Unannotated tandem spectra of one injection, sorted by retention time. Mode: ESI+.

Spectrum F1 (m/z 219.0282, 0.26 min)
Large, above 10% of base peak: 84.0773,149.9923,150.0246,151.0004,155.0323,172.0475,174.0233,177.0632,182.9656,219.0261

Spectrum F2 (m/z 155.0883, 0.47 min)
Large, above 10% of base peak: 86.9737,98.9540,111.9849,119.0342,132.9572,136.9817,137.0431,139.0784,142.9551,150.9648

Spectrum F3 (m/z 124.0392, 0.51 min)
Large, above 10% of base peak: 95.0477,124.0421 | Small, below 10%: 84.9557,102.9706,105.0443,106.9884

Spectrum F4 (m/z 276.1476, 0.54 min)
Large, above 10% of base peak: 86.0948,112.0798,116.0712,132.1001,159.0261,161.0668,230.1350,248.0887,258.1262,276.1482

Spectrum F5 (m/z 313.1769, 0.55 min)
Large, above 10% of base peak: 123.0440,132.1016,136.0770,165.0542,182.0812,183.0861,276.0882,294.1054,296.1119,311.2930

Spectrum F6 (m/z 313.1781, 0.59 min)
Large, above 10% of base peak: 86.0944,119.0488,123.0441,132.1036,136.0775,147.0422,165.0552,182.0826,183.0844 | Small, below 10%: 296.1147

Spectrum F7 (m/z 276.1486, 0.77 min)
Large, above 10% of base peak: 86.0932,129.1005,132.1050,143.1195,159.0812,161.0694,212.1263,230.1407,260.1131,276.1465

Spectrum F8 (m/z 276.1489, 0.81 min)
Large, above 10% of base peak: 143.1181,159.0756,161.0707,171.1119,212.1289,230.1444,231.1426,248.1498,258.1423,276.1473

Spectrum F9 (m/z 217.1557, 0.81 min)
Large, above 10% of base peak: 84.0782,118.0849,130.0839,132.9563,154.1190,155.9745,173.1377,173.9873,174.9728,217.1576

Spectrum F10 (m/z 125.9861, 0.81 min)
Large, above 10% of base peak: 84.9582 | Small, below 10%: 114.0225,116.9619,125.9865

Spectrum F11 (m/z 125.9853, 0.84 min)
Large, above 10% of base peak: 84.9585,102.9700 | Small, below 10%: 80.9918,86.9527

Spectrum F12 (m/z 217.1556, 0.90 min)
Large, above 10% of base peak: 84.0416,118.0853,129.0891,132.9477,155.9736,173.9844,192.9805,193.0014,199.1412,217.1573

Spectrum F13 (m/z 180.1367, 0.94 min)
Large, above 10% of base peak: 86.0928,95.0443,116.9848,130.0685,132.0797,145.0860,152.9582,158.0129,165.0533,180.1391

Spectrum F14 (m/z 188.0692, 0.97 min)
Large, above 10% of base peak: 86.0938,129.1029,141.0067,142.1239,188.0668 | Small, below 10%: 127.0846,141.0689,150.0871,163.1162,171.1144

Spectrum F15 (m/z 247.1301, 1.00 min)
Large, above 10% of base peak: 85.0450,120.0805,166.0884,175.0870,184.1000,185.1061,201.0210,218.1393,228.1343,230.1005

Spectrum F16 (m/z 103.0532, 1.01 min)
Large, above 10% of base peak: 77.0407,103.0530 | Small, below 10%: 84.9084

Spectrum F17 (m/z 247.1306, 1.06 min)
Large, above 10% of base peak: 84.0420,118.0844,133.0702,141.1020,157.0977,184.1020,186.0236,212.0900,229.1190,230.0993

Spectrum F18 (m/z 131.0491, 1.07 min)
Large, above 10% of base peak: 84.9566,86.0945,103.0521,104.0557,131.0480 | Small, below 10%: 84.0785,104.0027,105.0445,120.0247,121.0091

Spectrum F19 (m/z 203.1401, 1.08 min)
Large, above 10% of base peak: 86.0948,132.1022,157.1358,203.1411 | Small, below 10%: 144.0635,147.1139,155.9746,158.1377,175.1154,185.1299

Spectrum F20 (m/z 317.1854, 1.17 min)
Large, above 10% of base peak: 116.0696,143.1194,147.0747,183.0842,200.1012,201.0921,217.1151,229.1201,315.1052,315.1782

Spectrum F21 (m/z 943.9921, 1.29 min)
Large, above 10% of base peak: 552.9861,943.9871 | Small, below 10%: 159.0184,275.0406,290.0933,399.1538,484.9903,513.9754,547.4705,897.8737

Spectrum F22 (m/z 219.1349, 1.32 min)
Large, above 10% of base peak: 86.0946,98.9768,130.0659,132.1001,133.1031,173.1306,219.1368 | Small, below 10%: 177.0037,195.0151,201.1150

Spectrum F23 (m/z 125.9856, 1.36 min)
Large, above 10% of base peak: 84.9578 | Small, below 10%: 98.9958,102.9571,108.9882

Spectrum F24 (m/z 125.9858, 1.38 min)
Large, above 10% of base peak: 84.9586,102.9678,125.9871 | Small, below 10%: 110.0237

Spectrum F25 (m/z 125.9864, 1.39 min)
Large, above 10% of base peak: 84.9594,102.9749,125.9868 | Small, below 10%: 120.0253

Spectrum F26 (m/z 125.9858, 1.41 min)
Large, above 10% of base peak: 81.0292,84.9586 | Small, below 10%: 85.9630,125.9869

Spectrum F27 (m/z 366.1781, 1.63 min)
Large, above 10% of base peak: 84.0413,123.0544,203.1031,227.1049,251.1147,364.1859,366.1760 | Small, below 10%: 101.0691,136.0741,156.0740

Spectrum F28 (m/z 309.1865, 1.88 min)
Large, above 10% of base peak: 86.0949,173.1289,175.1196,187.1439,215.1398,269.1296,287.1356,309.1856 | Small, below 10%: 201.1238,304.1606

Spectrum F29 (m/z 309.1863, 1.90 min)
Large, above 10% of base peak: 86.0953,173.1292,175.1195,187.1454,215.1402,309.1858 | Small, below 10%: 201.1243,269.1255,287.1379,304.1627

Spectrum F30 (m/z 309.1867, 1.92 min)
Large, above 10% of base peak: 86.0951,173.1297,175.1196,187.1443,215.1406,269.1256,300.1809,304.1638,309.1870 | Small, below 10%: 287.1353

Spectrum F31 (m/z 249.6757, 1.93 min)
Large, above 10% of base peak: 86.0953,130.0938,175.1190,185.0721,199.1812,227.1754,231.0757,248.1026 | Small, below 10%: 84.0795,147.1125

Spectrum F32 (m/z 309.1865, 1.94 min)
Large, above 10% of base peak: 86.0950,87.0977,173.1290,175.1198,187.1463,215.1407,287.1373,309.1885 | Small, below 10%: 158.0952,201.1261

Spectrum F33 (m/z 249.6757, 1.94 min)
Large, above 10% of base peak: 86.0946,158.0949,168.0814,175.1205,185.0718,199.1822,200.1836,227.1761,232.0872,248.1026

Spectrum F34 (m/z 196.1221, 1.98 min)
Large, above 10% of base peak: 111.9825,116.0695,120.0815,121.0778,136.0376,147.1084,153.9857,155.9708,173.9795,196.1236

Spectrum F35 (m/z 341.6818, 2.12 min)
Large, above 10% of base peak: 86.0950,110.0686,116.0695,127.0854,132.1017,185.0891,213.0857,229.1552,324.1333,341.6837

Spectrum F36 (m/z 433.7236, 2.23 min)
Large, above 10% of base peak: 86.0954,110.0702,132.1032,187.1088,189.1246,229.1564,365.1940,424.7196,431.2538,433.7273

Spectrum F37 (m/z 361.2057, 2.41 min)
Large, above 10% of base peak: 86.0949,120.0803,221.1296,222.1317,249.1244,310.6825,361.2062 | Small, below 10%: 158.0957,176.1080,345.2284

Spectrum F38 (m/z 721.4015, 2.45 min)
Large, above 10% of base peak: 719.3663,721.4011 | Small, below 10%: 175.1198,205.0996,272.1329,306.1458,314.1725,718.2621,718.3234,718.3847

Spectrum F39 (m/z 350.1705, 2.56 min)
Large, above 10% of base peak: 110.0700,116.0695,120.0793,123.0545,201.1243,229.1558,236.1423,237.0855,348.1682,350.1725

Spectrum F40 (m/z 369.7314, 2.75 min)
Large, above 10% of base peak: 110.0689,116.0681,118.0851,120.0794,136.0730,173.1329,195.0911,207.1199,296.1361,369.7286

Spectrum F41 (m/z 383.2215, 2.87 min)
Large, above 10% of base peak: 86.0949,104.0513,120.0800,129.1018,130.0876,147.1131,260.1058,381.2003,381.6707,383.2194

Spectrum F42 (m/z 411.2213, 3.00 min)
Large, above 10% of base peak: 86.0946,120.0807,136.0755,159.0903,173.1279,213.1229,233.1668,261.1611,411.2221 | Small, below 10%: 130.0876

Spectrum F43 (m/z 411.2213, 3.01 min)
Large, above 10% of base peak: 86.0954,120.0799,129.1009,147.1125,159.0908,173.1271,201.1239,233.1668,261.1615,411.2223

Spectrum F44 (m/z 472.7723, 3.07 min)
Large, above 10% of base peak: 86.0954,101.0686,211.1482,229.1545,231.1748,242.1481,352.1974,358.1992,428.2605,472.7722

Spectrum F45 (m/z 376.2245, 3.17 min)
Large, above 10% of base peak: 116.0681,120.0792,159.0924,183.1543,217.1401,229.1554,244.1082,245.1543,263.1371,376.2274

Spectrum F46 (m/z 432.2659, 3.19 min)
Large, above 10% of base peak: 86.0955,116.0695,120.0792,121.0821,129.1001,136.0755,147.1150,277.1495,318.1841,432.2650

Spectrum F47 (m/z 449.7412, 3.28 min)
Large, above 10% of base peak: 86.0954,120.0805,136.0776,147.1092,162.0925,183.1127,207.1140,235.1113,447.2327,449.7442

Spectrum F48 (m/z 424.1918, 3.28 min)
Large, above 10% of base peak: 124.0740,180.1041,303.1713,304.1757 | Small, below 10%: 120.0812,168.1428,181.1026,196.1379,422.1671,422.2697

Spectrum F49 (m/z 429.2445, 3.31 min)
Large, above 10% of base peak: 86.0955,120.0798,136.0754,173.1296,201.1242,427.2224,429.2430 | Small, below 10%: 174.1339,207.1140,303.1691

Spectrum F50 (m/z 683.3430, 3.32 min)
Large, above 10% of base peak: 120.0799,233.1644,249.1257,261.1631,566.2737,683.3408 | Small, below 10%: 219.0834,288.0993,306.1111,330.1823

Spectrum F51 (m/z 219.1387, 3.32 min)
Large, above 10% of base peak: 138.1118,149.0151,164.0831,165.0857,176.9790,177.0932,178.1004,191.1092,197.0284,219.1412

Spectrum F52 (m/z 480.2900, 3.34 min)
Large, above 10% of base peak: 86.0950,155.0810,185.1651,199.1823,213.1598,227.1768,284.1272,477.3095,477.8067,480.2870

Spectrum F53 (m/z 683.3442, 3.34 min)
Large, above 10% of base peak: 120.0788,233.1648,249.1297,423.1873,681.3048,681.3797,683.3431 | Small, below 10%: 201.1268,213.1230,680.4000

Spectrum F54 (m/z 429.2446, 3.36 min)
Large, above 10% of base peak: 86.0944,116.0695,136.0751,173.1272,174.1344,201.1221,207.1148,263.1410,303.1725,429.2423

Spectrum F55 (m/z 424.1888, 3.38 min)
Large, above 10% of base peak: 180.1017,281.1290,303.1714,327.1341,328.1326,424.1860 | Small, below 10%: 120.0775,180.0618,215.1455,262.1166

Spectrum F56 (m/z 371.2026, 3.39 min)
Large, above 10% of base peak: 86.0938,157.1353,159.0910,185.1290,187.1068,188.1105,210.1225,256.1436,274.1376,353.1625

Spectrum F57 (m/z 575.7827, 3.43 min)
Large, above 10% of base peak: 86.0946,104.0510,118.0834,120.0801,159.0940,265.1559,385.2213,443.7065,517.2480,575.7908

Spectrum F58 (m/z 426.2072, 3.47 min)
Large, above 10% of base peak: 86.0951,180.1029,181.1071,305.1872,424.1888 | Small, below 10%: 116.0694,126.0916,306.1912,327.1307,426.2117

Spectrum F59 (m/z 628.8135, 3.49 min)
Large, above 10% of base peak: 86.0948,120.0778,131.0794,159.0742,199.1837,207.1157,215.1420,288.1207,464.2486,628.8137

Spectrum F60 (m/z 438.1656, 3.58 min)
Large, above 10% of base peak: 120.0832,211.1401,229.1538,269.1920,323.1082,326.2105,420.1534,421.1611,435.7818,438.1668

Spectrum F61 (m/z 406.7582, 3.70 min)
Large, above 10% of base peak: 86.0947,120.0784,130.0653,132.1036,147.1152,215.1458,229.1550,405.1768,405.2248,406.7607

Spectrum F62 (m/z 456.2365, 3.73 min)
Large, above 10% of base peak: 86.0938,116.0694,213.1640,214.1075,215.1386,245.1829,267.1776,341.1714,454.1827,454.2484

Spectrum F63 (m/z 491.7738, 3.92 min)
Large, above 10% of base peak: 86.0959,132.1018,157.1360,185.1311,256.1478,334.1608,399.7117,400.2130,426.2283,489.3131

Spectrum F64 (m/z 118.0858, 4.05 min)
Large, above 10% of base peak: 117.0693,118.0862 | Small, below 10%: 117.0369

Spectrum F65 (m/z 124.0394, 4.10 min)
Large, above 10% of base peak: 124.0387 | Small, below 10%: 113.9622

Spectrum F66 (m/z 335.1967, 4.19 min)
Large, above 10% of base peak: 138.0523,238.1461,289.2187,325.1536,333.2036,335.1979 | Small, below 10%: 91.0523,94.0728,207.0708,240.0367

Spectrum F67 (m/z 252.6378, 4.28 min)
Large, above 10% of base peak: 205.1036,205.1371,211.1492,214.1195,223.1198,232.1227,241.1281,243.1262,250.1288,251.1343

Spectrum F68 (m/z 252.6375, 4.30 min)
Large, above 10% of base peak: 175.0307,192.0979,208.0928,217.1268,223.1189,232.1227,240.1824,241.1278,250.1344,251.1299

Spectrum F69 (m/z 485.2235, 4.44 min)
Large, above 10% of base peak: 86.0949,182.1121,209.1303,263.1818,284.0009,311.1995,369.2439,370.2439,387.2516,412.2846

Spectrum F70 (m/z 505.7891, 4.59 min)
Large, above 10% of base peak: 148.0061,171.1179,211.1459,213.1261,313.1523,355.2614,371.2611,409.2334,472.2498,490.2540

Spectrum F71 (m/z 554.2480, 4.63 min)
Large, above 10% of base peak: 500.2162,554.2459 | Small, below 10%: 86.0942,129.1006,131.0835,159.0767,355.2677,524.2520,536.2305,551.3290

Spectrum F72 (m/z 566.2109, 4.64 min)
Large, above 10% of base peak: 409.2062,427.2180,428.2213,445.2275,446.2311,525.1860,526.1849,543.1964,544.1993 | Small, below 10%: 545.1944

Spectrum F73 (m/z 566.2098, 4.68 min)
Large, above 10% of base peak: 393.2133,411.2228,427.2185,429.2321,445.2274,447.2455,525.1847,527.2001,543.1949,545.2087

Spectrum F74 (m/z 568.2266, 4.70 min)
Large, above 10% of base peak: 393.2116,394.2164,411.2213,412.2239,429.2329,447.2440,509.1846,527.1995,545.2108,546.2120

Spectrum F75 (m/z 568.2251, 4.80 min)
Large, above 10% of base peak: 393.2120,411.2215,429.2332,447.2441,527.2015,528.2032,545.2097,546.2105 | Small, below 10%: 430.2398,509.1888

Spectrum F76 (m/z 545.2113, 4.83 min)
Large, above 10% of base peak: 355.2614,373.2772,393.2132,409.1773,427.1957,429.2254,429.3012,430.3090,527.1988,545.2051

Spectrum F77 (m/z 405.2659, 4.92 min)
Large, above 10% of base peak: 157.1017,351.2334,353.2494,369.2489,371.2583,387.2542,388.2528,389.2677,403.2921,405.2680

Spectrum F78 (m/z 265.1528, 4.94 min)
Large, above 10% of base peak: 107.0848,161.1343,206.1173,215.1223,224.1280,233.1319,242.1372,251.1403,254.1445,263.1577

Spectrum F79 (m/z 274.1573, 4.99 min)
Large, above 10% of base peak: 145.0995,169.0690,223.1190,229.1228,231.1167,232.1250,241.1189,250.1323,257.1533,268.1151

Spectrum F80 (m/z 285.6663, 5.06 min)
Large, above 10% of base peak: 206.1148,215.1205,224.1253,233.1314,242.1370,243.1422,251.1423,260.1487,272.1559,274.1588

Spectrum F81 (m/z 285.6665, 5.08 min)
Large, above 10% of base peak: 159.1169,206.1147,215.1175,224.1258,225.1299,233.1304,242.1364,251.1431,260.1463,272.1550

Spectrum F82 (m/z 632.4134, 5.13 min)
Large, above 10% of base peak: 355.2642,356.2667,373.2744,374.2736,411.2248,447.2422,465.2544,605.3997,614.4051,632.4139

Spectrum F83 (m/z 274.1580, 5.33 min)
Large, above 10% of base peak: 85.0632,195.1415,206.1121,215.1228,219.1183,232.1177,234.1339,245.1412,263.1493,272.1615

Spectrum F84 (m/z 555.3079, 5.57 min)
Large, above 10% of base peak: 120.0812,166.0840,395.2258,413.2389,511.2015,520.3467,538.3635,552.3206,553.2972,555.3124

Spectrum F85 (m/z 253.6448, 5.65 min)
Large, above 10% of base peak: 136.0627,183.0807,194.0976,214.1009,215.1183,223.1156,224.1241,233.1299,242.1398,243.0695

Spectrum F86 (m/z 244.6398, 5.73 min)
Large, above 10% of base peak: 206.1163,215.1221,224.1268,233.1317,242.1381 | Small, below 10%: 81.0685,105.0674,107.0823,197.1014,243.1390

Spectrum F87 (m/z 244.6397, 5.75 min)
Large, above 10% of base peak: 215.1216,224.1259,233.1312,242.1366 | Small, below 10%: 170.0797,183.1167,206.1143,225.1289,234.1319,243.1367

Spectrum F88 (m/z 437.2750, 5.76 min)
Large, above 10% of base peak: 227.1780,355.2665,356.2698,373.2822,407.1665,407.1844,409.1819,425.1761,427.1921,434.2827

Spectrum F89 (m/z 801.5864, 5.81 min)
Large, above 10% of base peak: 355.2655,356.2660,373.2747,374.2787 | Small, below 10%: 207.1382,213.1631,389.2706,391.2879,392.2920,393.2280

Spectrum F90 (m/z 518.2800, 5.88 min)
Large, above 10% of base peak: 395.2261,413.2379,414.2402,431.2482,432.2479,449.2573,467.2717,468.2755,495.2661,496.2684

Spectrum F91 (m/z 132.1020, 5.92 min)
Large, above 10% of base peak: 86.0944,132.1022 | Small, below 10%: 87.0978

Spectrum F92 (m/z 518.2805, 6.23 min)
Large, above 10% of base peak: 395.2279,413.2357,414.2400,431.2523,449.2549,450.2642,467.2691,477.2585,495.2650,496.2725

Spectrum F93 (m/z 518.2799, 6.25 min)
Large, above 10% of base peak: 395.2294,396.2297,413.2353,431.2468,449.2656,450.2618,467.2696,477.2508,495.2667,496.2686

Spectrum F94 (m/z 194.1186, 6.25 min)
Large, above 10% of base peak: 136.0420,194.1208 | Small, below 10%: 83.0581,98.9753,129.0689,152.1136,172.9777

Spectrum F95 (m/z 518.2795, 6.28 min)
Large, above 10% of base peak: 395.2284,413.2429,431.2505,447.2455,449.2561,467.2678,468.2725,493.2542,495.2621,515.3611

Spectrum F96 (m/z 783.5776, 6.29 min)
Large, above 10% of base peak: 309.2598,337.2554,355.2646,356.2702,357.2811,373.2756,374.2782,375.2904,391.2856,392.2883

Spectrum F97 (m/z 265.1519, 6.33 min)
Large, above 10% of base peak: 130.9528,161.1248,168.0630,177.0566,225.1356,230.7747,235.1191,244.1204,244.1486,254.1416

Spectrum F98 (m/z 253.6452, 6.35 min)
Large, above 10% of base peak: 95.0873,145.9731,160.0299,164.0794,169.0696,193.1277,224.1258,233.1223,237.7708,242.1423

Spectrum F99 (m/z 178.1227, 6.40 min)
Large, above 10% of base peak: 167.0371,176.0634,178.1263 | Small, below 10%: 80.0492,119.0488,137.0991,138.1048,146.9536,149.0128

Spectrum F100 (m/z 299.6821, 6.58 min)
Large, above 10% of base peak: 214.1370,215.1210,220.1315,223.1359,238.1441,247.1478,248.1520,256.1531,265.1599,268.1586

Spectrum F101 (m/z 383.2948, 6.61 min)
Large, above 10% of base peak: 102.0923,131.0865,145.1031,157.0652,161.1286,201.1606,209.1529,301.2133,381.1866,383.2919

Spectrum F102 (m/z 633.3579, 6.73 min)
Large, above 10% of base peak: 318.3046,357.2820,633.3592 | Small, below 10%: 85.0304,93.0671,205.1735,302.0349,358.2903,411.2471,619.5319

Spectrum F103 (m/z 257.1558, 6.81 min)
Large, above 10% of base peak: 170.0800,177.0889,198.1179,207.1254,216.1262,225.1353,234.1412,237.1434,243.1441,246.1466

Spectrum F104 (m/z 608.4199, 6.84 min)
Large, above 10% of base peak: 357.2795,358.2827,395.2272,413.2361,431.2482,432.2492,449.2562,450.2634,467.2663,608.4208

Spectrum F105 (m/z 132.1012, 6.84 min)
Large, above 10% of base peak: 86.0950,87.0972,132.1012 | Small, below 10%: 113.9611

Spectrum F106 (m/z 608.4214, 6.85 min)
Large, above 10% of base peak: 357.2798,358.2855,395.2284,413.2382,431.2478,432.2506,449.2585,608.4225 | Small, below 10%: 467.2721,599.9190

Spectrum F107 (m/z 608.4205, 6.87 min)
Large, above 10% of base peak: 247.1719,357.2825,358.2820,395.2275,413.2339,429.2333,431.2461,447.2437,449.2566,608.4186

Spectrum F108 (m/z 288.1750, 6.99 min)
Large, above 10% of base peak: 221.1320,256.2625,268.2596,286.2760 | Small, below 10%: 176.0638,213.1383,222.0228,268.0428,268.1119,276.1508

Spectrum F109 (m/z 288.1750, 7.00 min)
Large, above 10% of base peak: 121.0961,124.0826,126.0006,141.9820,205.0980,228.9261,255.1429,275.1487,286.1747,286.2739

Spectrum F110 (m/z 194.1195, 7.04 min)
Large, above 10% of base peak: 117.0886,135.0459,149.0077,165.1621,175.1442,194.1201 | Small, below 10%: 109.0779

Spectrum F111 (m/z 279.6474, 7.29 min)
Large, above 10% of base peak: 81.0677,84.9572,86.1011,91.0052,171.0690,180.0927,180.9644,184.0807,240.0997,262.0398

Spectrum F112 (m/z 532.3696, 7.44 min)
Large, above 10% of base peak: 201.0693,532.3685 | Small, below 10%: 81.0674,119.0862,243.0958,260.1117,337.2722,400.4022,529.3647,530.3387

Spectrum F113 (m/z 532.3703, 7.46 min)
Large, above 10% of base peak: 532.3647 | Small, below 10%: 81.0692,195.0039,260.1170,360.2629,361.2677,391.2009,469.2649,514.3893,529.3390

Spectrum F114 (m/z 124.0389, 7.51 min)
Large, above 10% of base peak: 113.9609,124.0384

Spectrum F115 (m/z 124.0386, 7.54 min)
Large, above 10% of base peak: 80.9458,124.0380 | Small, below 10%: 90.9436,115.9649,121.1089

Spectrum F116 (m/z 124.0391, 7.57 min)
Large, above 10% of base peak: 124.0390 | Small, below 10%: 84.9552

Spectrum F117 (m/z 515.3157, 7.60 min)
Large, above 10% of base peak: 104.1059,146.9829,313.2742,459.2505,460.2534,515.3151 | Small, below 10%: 86.0930,184.0716,210.9701,478.3310

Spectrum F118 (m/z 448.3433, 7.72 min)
Large, above 10% of base peak: 81.0675,85.0264,149.0965,269.1871,303.2939,371.2199,395.7829,403.7430,411.2397,446.3357

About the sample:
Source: Mus musculus
Instrument: maXis
Preparation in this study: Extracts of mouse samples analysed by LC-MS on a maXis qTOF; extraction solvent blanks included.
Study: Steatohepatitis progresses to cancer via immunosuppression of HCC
